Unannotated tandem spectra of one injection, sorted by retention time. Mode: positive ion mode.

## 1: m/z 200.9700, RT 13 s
#mass	RA
200.9727	21
191.9893	9
190.9885	100
172.9779	12
162.9937	26
153.0093	12
144.9830	3
134.9987	27
116.9882	3
84.9597	6

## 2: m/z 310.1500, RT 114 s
#mass	RA
146.0269	100
105.0002	7
100.0216	21
84.0808	3

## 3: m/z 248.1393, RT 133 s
#mass	RA
248.1395	100
212.1641	13
150.0558	8
86.0964	14
84.0808	15
74.0604	7
73.9943	7
56.0501	7

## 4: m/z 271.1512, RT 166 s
#mass	RA
271.1512	100
159.0799	6
137.0589	5
121.0646	5
93.0699	5
86.0966	6
84.0810	5
72.0811	7

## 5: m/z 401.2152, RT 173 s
#mass	RA
401.2140	100
279.1425	7
169.1332	12
141.9053	5
100.9647	6
86.0967	13
86.0521	6
84.0811	8
72.0809	11
70.0656	10

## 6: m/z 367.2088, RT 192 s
#mass	RA
367.2086	100
349.1992	7
283.1363	7
153.0406	5
138.0680	6
84.0810	10
60.9703	5

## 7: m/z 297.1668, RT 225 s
#mass	RA
297.1650	100
279.1553	6
133.0636	4
51.9175	3

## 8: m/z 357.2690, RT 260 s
#mass	RA
357.2709	100
339.2618	5
242.1986	5
228.1830	7
214.1673	11
213.1651	6
200.1513	5
160.1201	8
159.1171	8
148.1204	6
146.1047	8
145.1009	7
134.1046	5
133.1011	6
121.1010	7
119.0855	8
108.0887	6
107.0857	9
105.0697	8
95.0853	8
93.0699	6
81.0700	8

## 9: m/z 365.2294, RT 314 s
#mass	RA
365.2272	100
228.1272	7
177.1789	6
171.1169	7
95.0858	7
91.9124	6
72.0813	8

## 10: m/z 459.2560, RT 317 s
#mass	RA
459.2564	100
219.9232	6
95.0859	12

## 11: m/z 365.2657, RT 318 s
#mass	RA
365.2668	100
346.1913	2
329.1454	2

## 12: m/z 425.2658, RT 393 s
#mass	RA
425.2671	100
395.4209	4
151.0755	5
135.1164	4
121.0324	4
119.0854	4
107.0853	3
95.0853	7
89.0595	6
85.0286	5
71.0858	5
60.0113	3

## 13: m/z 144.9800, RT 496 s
#mass	RA
144.9822	4
121.9662	100
103.9556	15
62.9295	20

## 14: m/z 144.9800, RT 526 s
#mass	RA
144.9822	3
121.9661	100
103.9555	14
62.9294	18

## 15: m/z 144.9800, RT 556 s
#mass	RA
144.9821	3
121.9661	100
103.9555	14
62.9294	18

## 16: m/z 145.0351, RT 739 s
#mass	RA
140.0297	4
122.0192	100
121.9661	48
103.9556	6
97.0076	9
84.9598	10
62.9295	11

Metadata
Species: Mus musculus
Mass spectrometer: Q Exactive
Study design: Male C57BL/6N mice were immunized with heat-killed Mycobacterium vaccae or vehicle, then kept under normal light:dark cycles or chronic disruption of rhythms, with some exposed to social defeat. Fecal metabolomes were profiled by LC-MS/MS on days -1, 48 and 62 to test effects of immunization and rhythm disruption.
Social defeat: SHC
Material: feces
Treatment: vehicle (borate-buffered saline)
Setting: normal light:dark cycle
Method: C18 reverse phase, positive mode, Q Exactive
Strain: C57BL/6N
Time: day 48
Latitude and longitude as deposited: 40.10 N, 107.25 W
Dataset: ONR Primary - Stool
